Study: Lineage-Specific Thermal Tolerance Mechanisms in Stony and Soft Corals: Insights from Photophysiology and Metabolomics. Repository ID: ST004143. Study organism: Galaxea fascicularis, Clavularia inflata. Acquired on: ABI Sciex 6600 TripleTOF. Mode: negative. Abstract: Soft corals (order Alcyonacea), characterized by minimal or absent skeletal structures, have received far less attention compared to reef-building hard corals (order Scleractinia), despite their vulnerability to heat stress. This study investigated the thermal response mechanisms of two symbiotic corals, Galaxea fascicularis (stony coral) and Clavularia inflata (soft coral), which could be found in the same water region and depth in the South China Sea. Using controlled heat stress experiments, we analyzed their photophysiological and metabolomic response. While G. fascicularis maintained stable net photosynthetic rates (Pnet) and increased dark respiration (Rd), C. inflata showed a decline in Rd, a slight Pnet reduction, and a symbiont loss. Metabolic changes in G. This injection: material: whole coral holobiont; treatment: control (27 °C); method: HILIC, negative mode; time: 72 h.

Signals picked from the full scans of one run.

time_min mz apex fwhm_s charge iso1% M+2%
2.24 655.475 2.1e3 8 - - -
2.24 888.580 2.0e3 6 - - -
2.24 977.556 2.0e3 4 - - -
2.24 897.521 1.9e3 8 - - -
2.24 733.507 1.8e3 4 - - -
2.25 171.101 2.2e4 14 1 11 -
2.25 848.574 7.8e3 6 1 55 -
2.25 924.637 4.6e3 4 - - -
2.25 968.506 2.8e3 5 - - -
2.25 926.640 1.8e3 8 - - -
2.25 938.668 1.7e3 4 - - -
2.26 892.597 3.2e4 4 1 58 -
2.26 535.299 2.1e4 13 1 31 -
2.26 774.535 2.0e4 4 1 48 -
2.26 904.584 1.3e4 4 1 48 60
2.26 940.562 1.2e4 6 - - -
2.26 758.490 9.6e3 5 1 47 -
2.26 908.596 8.2e3 10 1 34 -
2.26 876.603 6.9e3 5 - - -
2.26 983.616 5.9e3 4 1 51 -
2.26 885.624 5.9e3 7 1 53 -
2.26 845.581 5.1e3 5 - - -
2.26 762.529 3.5e3 3 - - -
2.26 978.575 2.7e3 3 - - -
2.26 970.519 2.5e3 7 - - -
2.26 971.593 2.0e3 7 - - -
2.26 930.514 1.7e3 6 - - -
2.27 894.610 2.6e4 6 1 49 -
2.27 942.569 2.1e4 6 1 49 18
2.27 921.551 1.4e4 18 1 71 -
2.27 941.571 1.3e4 4 - - -
2.27 822.561 1.1e4 8 1 72 -
2.27 939.579 1.1e4 4 - - -
2.27 928.580 7.7e3 4 1 50 -
2.27 748.145 7.7e3 4 1 33 -
2.27 890.580 7.1e3 6 1 49 -
2.27 899.612 5.9e3 8 - - -
2.27 837.561 5.3e3 7 - - -
2.27 846.580 4.9e3 5 - - -
2.27 746.136 4.0e3 4 - - -
2.27 159.029 3.7e3 13 - - -
2.27 554.270 2.3e3 8 - - -
2.27 560.300 2.2e3 10 - - -
2.27 981.602 2.2e3 5 - - -
2.28 610.329 8.8e3 3 1 24 -
2.28 837.583 7.1e3 6 - - -
2.28 956.591 3.9e3 4 - - -
2.28 863.566 3.7e3 3 - - -
2.28 785.499 3.4e3 4 1 67 -
2.28 926.571 3.0e3 7 - - -
2.28 710.511 2.2e3 8 - - -
2.28 975.573 1.7e3 3 - - -
2.29 914.536 2.8e4 5 1 49 24
2.29 804.549 2.6e4 8 1 49 -
2.29 902.567 1.7e4 4 1 49 -
2.29 720.205 1.7e4 4 1 38 14
2.29 734.505 1.6e4 4 1 59 -
2.29 913.547 1.6e4 6 - - -
2.29 911.564 1.3e4 4 1 50 -
2.29 872.583 9.0e3 8 - - -
2.29 910.568 7.3e3 8 - - -
2.29 949.548 6.4e3 4 1 33 -
2.29 822.431 4.0e3 4 1 58 -
2.29 508.299 3.7e3 4 - - -
2.29 636.419 3.6e3 4 - - -
2.29 705.477 2.7e3 5 - - -
2.29 1098.678 2.2e3 6 - - -
2.30 811.552 1.4e4 6 - - -
2.30 730.459 1.2e4 4 1 46 -
2.30 809.576 1.1e4 7 - - -
2.30 896.526 1.1e4 6 1 58 -
2.30 681.479 1.0e4 4 1 38 -
2.30 707.496 9.6e3 6 1 43 -
2.30 900.558 7.5e3 4 1 37 -
2.30 708.494 7.1e3 6 - - -
2.30 1070.645 7.1e3 4 1 67 38
2.30 823.952 6.9e3 5 1 27 -
2.30 750.151 2.9e3 5 - - -
2.30 837.604 2.7e3 11 - - -
2.30 741.500 2.3e3 6 - - -
2.31 766.545 2.5e4 3 - - -
2.31 738.527 1.7e4 6 - - -
2.31 767.531 1.6e4 6 1 59 13
2.31 641.497 1.0e4 10 1 32 -
2.31 784.554 9.1e3 3 - - -
2.31 694.473 5.3e3 4 - - -
2.31 760.504 4.4e3 6 1 43 -
2.31 679.465 3.3e3 3 - - -
2.31 572.366 2.5e3 8 - - -
2.31 821.946 2.4e3 3 - - -
2.32 810.560 2.0e4 7 - - -
2.32 283.128 1.2e4 11 - - -
2.32 765.526 1.2e4 4 - - -
2.32 836.561 9.8e3 8 - - -
2.32 782.535 4.6e3 3 - - -
2.32 522.285 3.4e3 12 - - -
2.32 837.542 3.2e3 6 - - -
2.32 672.509 2.9e3 11 - - -
2.32 946.573 2.7e3 5 - - -
2.32 239.061 2.4e3 6 - - -
2.33 797.547 5.2e3 6 - - -
2.33 408.173 4.7e3 11 - - -
2.33 222.086 3.2e3 5 - - -
2.33 696.485 2.5e3 4 1 66 -
2.34 112.040 7.4e3 6 - - -
2.34 347.134 6.7e3 6 - - -
2.34 884.622 5.3e3 6 - - -
2.34 476.272 4.6e3 6 - - -
2.34 756.573 4.3e3 5 - - -
2.34 234.087 4.1e3 6 - - -
2.34 970.563 3.0e3 7 - - -
2.34 698.512 2.9e3 7 - - -
2.34 763.505 2.5e3 3 - - -
2.34 176.046 2.4e3 4 - - -
2.34 373.067 2.2e3 10 - - -
2.35 738.503 1.9e4 3 1 49 52
2.35 628.428 1.8e4 10 1 38 29
2.35 766.531 1.6e4 4 - - -
2.35 521.283 1.3e4 10 - - -
2.35 737.491 5.8e3 3 - - -
2.35 655.476 3.6e3 3 - - -
2.35 644.424 3.3e3 7 - - -
2.35 479.274 3.2e3 12 - - -
2.35 683.497 2.7e3 6 - - -
2.35 901.612 2.5e3 4 - - -
2.35 626.415 2.1e3 9 - - -
2.35 128.035 1.9e3 8 - - -
2.35 545.284 1.9e3 17 - - -
2.36 806.580 3.0e4 4 1 43 40
2.36 646.440 2.5e4 8 1 37 -
2.36 527.251 2.4e4 9 1 24 8
2.36 613.226 1.6e4 4 1 52 27
2.36 821.563 1.2e4 3 - - -
2.36 600.398 1.2e4 11 1 33 23
2.36 483.268 9.9e3 10 1 22 -
2.36 648.453 9.5e3 6 1 34 -
2.36 659.500 8.2e3 10 1 21 -
2.36 671.507 8.1e3 13 - - -
2.36 742.530 6.7e3 4 - - -
2.36 728.551 5.7e3 4 - - -
2.36 848.583 5.2e3 4 - - -
2.36 873.593 5.1e3 4 1 62 31
2.36 669.492 4.8e3 3 1 40 -
2.36 945.527 4.4e3 3 - - -
2.36 754.491 4.3e3 5 - - -
2.36 673.487 4.0e3 10 - - -
2.36 787.542 3.4e3 6 - - -
2.36 158.081 3.0e3 13 - - -
2.36 674.486 2.8e3 5 - - -
2.36 594.356 2.7e3 20 - - -
2.36 237.086 2.5e3 27 - - -
2.36 948.552 2.2e3 6 - - -
2.36 239.066 1.9e3 4 - - -
2.37 784.540 1.4e4 5 1 56 -
2.37 618.408 1.3e4 10 1 38 -
2.37 162.022 9.6e3 6 - - -
2.37 559.295 6.9e3 15 - - -
2.37 789.545 6.2e3 4 - - -
2.37 541.260 6.0e3 6 1 28 -
2.37 480.303 3.7e3 12 - - -
2.37 871.612 3.0e3 4 - - -
2.37 695.195 2.3e3 7 - - -
2.37 287.070 2.1e3 5 - - -
2.37 245.092 2.0e3 8 - - -
2.37 997.590 1.8e3 3 - - -
2.38 607.179 1.2e4 8 1 55 -
2.38 494.320 8.8e3 3 - - -
2.38 670.208 7.8e3 6 1 50 -
2.38 702.451 5.9e3 7 1 44 -
2.38 716.517 4.7e3 3 - - -
2.38 161.968 3.3e3 15 - - -
2.38 60.017 3.1e3 45 - - -
2.38 623.355 2.4e3 4 - - -
2.38 168.999 2.1e3 3 - - -
2.38 474.255 1.6e3 5 - - -
2.40 430.132 2.5e4 5 1 15 -
2.40 582.372 9.1e3 9 1 26 -
2.40 282.064 2.9e3 3 - - -
2.40 631.453 2.4e3 6 - - -
2.40 240.052 2.1e3 11 - - -
2.40 270.064 2.1e3 4 - - -
2.40 604.255 2.0e3 3 - - -
2.40 410.129 1.8e3 5 - - -
2.40 1011.604 1.7e3 4 - - -
2.41 217.002 2.1e4 10 1 7 -
2.41 242.069 2.1e4 6 - - -
2.41 764.536 1.9e4 4 - - -
2.41 1147.584 6.6e3 4 1 100 57
2.41 76.970 6.5e3 8 - - -
2.41 202.026 6.0e3 12 - - -
2.41 141.016 5.5e3 9 - - -
2.41 197.029 3.7e3 12 - - -
2.41 257.042 3.5e3 4 - - -
2.41 245.044 3.3e3 5 - - -
2.41 888.616 2.5e3 7 - - -
2.41 615.311 2.0e3 3 - - -
2.41 406.014 1.8e3 4 - - -
2.41 122.975 1.7e3 6 - - -
2.41 343.024 1.6e3 6 - - -
2.42 770.493 1.4e4 4 1 32 -
2.42 493.128 1.3e4 4 1 18 -
2.42 194.048 1.2e4 4 - - -
2.42 305.086 8.0e3 5 - - -
2.42 568.393 7.8e3 7 - - -
2.42 236.991 4.4e3 6 - - -
2.42 609.184 3.9e3 6 - - -
2.42 424.972 2.9e3 10 - - -
2.42 637.274 2.8e3 6 - - -
2.42 174.042 2.0e3 11 - - -
2.43 627.279 8.8e3 6 1 28 -
2.43 876.611 7.1e3 3 - - -
2.43 1072.579 6.4e3 4 1 72 30
2.43 587.500 6.4e3 4 1 34 -
2.43 203.022 4.8e3 12 - - -
2.43 750.334 4.7e3 5 - - -
2.43 1039.543 4.6e3 4 1 78 55
2.43 1032.550 3.4e3 6 - - -
2.43 96.960 3.1e3 8 - - -
2.43 174.992 3.1e3 6 - - -
2.43 657.240 3.0e3 8 - - -
2.43 131.071 2.6e3 5 - - -
2.43 1013.531 2.6e3 4 - - -
2.43 651.286 2.0e3 3 - - -
2.44 983.565 2.3e4 8 1 56 34
2.44 774.520 1.9e4 8 1 46 -
2.44 859.585 1.8e4 3 - - -
2.44 935.565 1.4e4 11 - - -
2.44 699.354 1.3e4 8 1 49 -
2.44 1009.579 1.3e4 4 1 56 18
2.44 831.587 7.6e3 5 - - -
2.44 673.338 6.5e3 9 - - -
2.44 738.334 6.1e3 5 - - -
2.44 554.341 4.4e3 8 - - -
2.44 681.343 4.3e3 8 - - -
2.44 962.590 4.2e3 4 - - -
2.44 559.466 4.0e3 2 - - -
2.44 934.626 3.9e3 3 - - -
2.44 579.251 2.9e3 9 - - -
2.44 962.660 2.8e3 4 - - -
2.44 619.281 2.4e3 8 - - -
2.44 125.899 1.9e3 9 - - -
2.45 1043.585 2.7e4 7 1 59 -
2.45 182.045 2.1e4 9 1 9 -
2.45 964.678 1.3e4 4 1 44 -
2.45 848.563 1.2e4 4 1 51 -
2.45 978.653 7.3e3 4 - - -
2.45 141.055 5.3e3 6 - - -
2.45 149.045 4.2e3 7 - - -
2.45 627.205 3.2e3 3 - - -
2.45 123.901 2.7e3 8 - - -
2.45 569.396 2.4e3 6 - - -
2.45 937.569 2.2e3 4 - - -
2.45 577.235 1.9e3 9 - - -
2.46 1069.601 1.0e4 6 1 77 44
2.46 1029.571 9.6e3 8 1 51 20
2.46 1176.579 9.6e3 5 1 70 62
2.46 1004.557 8.7e3 9 - - -
2.46 226.033 7.7e3 6 - - -
2.46 940.628 4.7e3 3 - - -
2.46 507.437 3.7e3 5 - - -
2.46 954.616 3.4e3 3 - - -
2.46 1150.566 3.1e3 4 1 73 76
2.46 373.068 2.5e3 10 - - -
2.46 710.550 2.4e3 4 - - -
2.46 1186.582 2.4e3 4 - - -
2.46 1027.616 2.1e3 3 - - -
2.46 397.135 2.1e3 4 - - -
2.46 220.022 1.8e3 3 - - -
2.46 629.213 1.6e3 6 - - -
2.47 230.025 1.3e4 4 - - -
2.47 863.614 1.1e4 6 - - -
2.47 191.019 8.3e3 25 - - -
2.47 509.284 7.9e3 5 - - -
2.47 333.118 7.6e3 4 - - -
2.47 218.024 6.3e3 4 - - -
2.47 378.995 6.1e3 5 - - -
2.47 803.551 6.1e3 4 - - -
2.47 224.031 5.5e3 9 - - -
2.47 232.021 5.3e3 5 - - -
2.47 716.446 4.6e3 3 - - -
2.47 655.328 4.1e3 7 - - -
2.47 303.136 3.3e3 10 - - -
2.47 864.606 2.7e3 3 - - -
2.47 138.055 2.5e3 6 - - -
2.47 725.204 2.4e3 4 - - -
2.47 954.500 2.3e3 6 - - -
2.47 361.172 2.1e3 4 - - -
2.47 185.021 1.7e3 4 - - -
2.47 132.867 1.7e3 4 - - -
2.47 493.422 1.7e3 4 - - -
2.47 197.021 1.6e3 5 - - -
2.48 804.539 2.2e4 4 1 47 24
2.48 950.625 1.1e4 4 1 63 -
2.48 495.437 9.8e3 5 1 34 -
2.48 1188.579 8.1e3 4 1 67 67
2.48 228.993 7.8e3 25 - - -
2.48 698.550 6.3e3 6 - - -
2.48 701.161 5.3e3 3 1 52 71
2.48 747.493 4.6e3 4 - - -
2.48 208.985 3.8e3 6 - - -
2.48 228.005 3.5e3 10 - - -
2.48 800.532 3.4e3 4 - - -
2.48 1162.565 3.3e3 4 1 48 81
2.48 369.225 3.0e3 10 - - -
2.48 142.998 2.9e3 4 - - -
2.48 1002.553 2.8e3 4 - - -
2.48 759.378 2.1e3 6 - - -
2.49 926.579 1.3e4 3 1 52 32
2.49 367.210 7.5e3 14 1 18 -
2.49 908.616 4.7e3 5 - - -
2.49 616.216 3.8e3 5 - - -
2.49 674.504 3.5e3 4 - - -
2.49 383.204 3.4e3 13 - - -
2.49 820.556 3.3e3 4 - - -
2.49 381.189 3.2e3 14 - - -
2.49 537.484 2.9e3 5 - - -
2.49 740.600 2.6e3 3 - - -
2.49 898.550 2.6e3 4 - - -
2.49 339.179 2.4e3 30 - - -
2.49 1033.548 2.3e3 8 - - -
2.49 710.482 2.2e3 3 - - -
2.49 397.256 1.9e3 23 - - -
2.50 1083.547 9.8e3 6 1 58 28
2.50 884.571 8.1e3 3 1 41 -
2.50 230.138 7.8e3 5 - - -
2.50 226.012 6.2e3 8 - - -
2.50 896.604 5.3e3 4 1 46 40
2.50 1049.470 4.8e3 6 1 66 -
2.50 671.514 3.3e3 3 - - -
2.50 920.648 3.2e3 8 1 70 -
2.50 962.578 2.9e3 9 - - -
2.50 1010.535 2.7e3 3 - - -
2.50 1068.455 2.0e3 5 - - -
2.50 355.094 1.7e3 3 - - -
2.51 481.253 2.3e4 4 - - -
2.51 467.406 5.8e3 6 1 25 -
2.51 936.572 5.8e3 12 1 51 -
2.51 509.453 4.7e3 6 - - -
2.51 1081.532 4.1e3 6 1 46 -
2.51 988.349 3.9e3 4 - - -
2.52 535.299 3.1e4 3 1 30 -
2.52 1003.556 1.1e4 9 - - -
2.52 670.180 6.6e3 4 - - -
2.52 1089.444 5.9e3 4 1 69 58
2.52 1103.421 4.5e3 6 1 49 83
2.52 1087.449 4.4e3 5 1 48 -
2.52 1069.458 3.6e3 5 - - -
2.52 712.567 3.6e3 5 - - -
2.52 670.521 3.2e3 5 - - -
2.52 646.476 2.9e3 3 - - -
2.52 688.521 2.9e3 4 - - -
2.52 682.451 1.9e3 3 - - -
2.53 1051.483 1.9e4 6 1 62 86
2.53 990.356 1.8e4 5 1 24 33
2.53 1128.574 5.5e3 2 1 62 -
2.53 1067.458 4.3e3 6 - - -
2.53 560.309 2.6e3 3 - - -
2.53 724.506 2.1e3 5 - - -
2.54 664.450 6.8e3 3 - - -
2.54 745.237 3.2e3 3 - - -
2.54 802.256 2.9e3 2 - - -
2.54 400.197 1.6e3 4 - - -
2.55 758.490 2.6e4 3 1 40 -
2.55 361.174 1.5e4 3 1 13 -
2.55 343.034 4.1e3 5 - - -
2.55 802.540 3.7e3 5 - - -
2.55 770.167 2.9e3 3 - - -
2.56 929.521 2.4e4 11 1 48 -
2.56 1057.529 8.1e3 8 1 43 -
2.56 898.583 5.7e3 9 - - -
2.56 977.547 5.4e3 10 1 67 -
2.56 1102.563 4.7e3 2 1 49 -
2.56 1065.444 4.4e3 4 - - -
2.56 1041.434 4.1e3 2 - - -
2.56 609.234 3.6e3 3 - - -
2.56 134.625 2.6e3 6 - - -
2.56 301.024 2.1e3 4 - - -
2.56 1029.521 1.8e3 15 - - -
2.57 1025.468 2.3e4 3 1 48 81
2.57 964.422 1.8e4 3 - - -
2.57 1029.474 6.7e3 4 - - -
2.57 966.419 6.6e3 4 - - -
2.57 1079.410 6.1e3 4 - - -
2.57 1085.423 5.3e3 3 - - -
2.57 1063.431 4.0e3 3 - - -
2.57 1081.410 3.7e3 2 - - -
2.57 1061.427 3.4e3 4 - - -
2.57 673.133 3.4e3 6 - - -
2.57 211.107 3.2e3 5 - - -
2.57 1044.443 2.3e3 2 - - -
2.57 387.087 2.1e3 5 - - -
2.57 660.493 1.8e3 5 - - -
2.58 909.550 3.2e4 2 1 56 29
2.58 521.284 3.0e4 3 1 19 -
2.58 677.117 2.4e4 3 1 45 84
2.58 636.419 1.3e4 2 - - -
2.58 907.534 1.0e4 2 1 82 -
2.58 92.025 5.9e3 7 - - -
2.58 953.498 5.1e3 4 - - -
2.58 1129.465 4.9e3 2 - - -
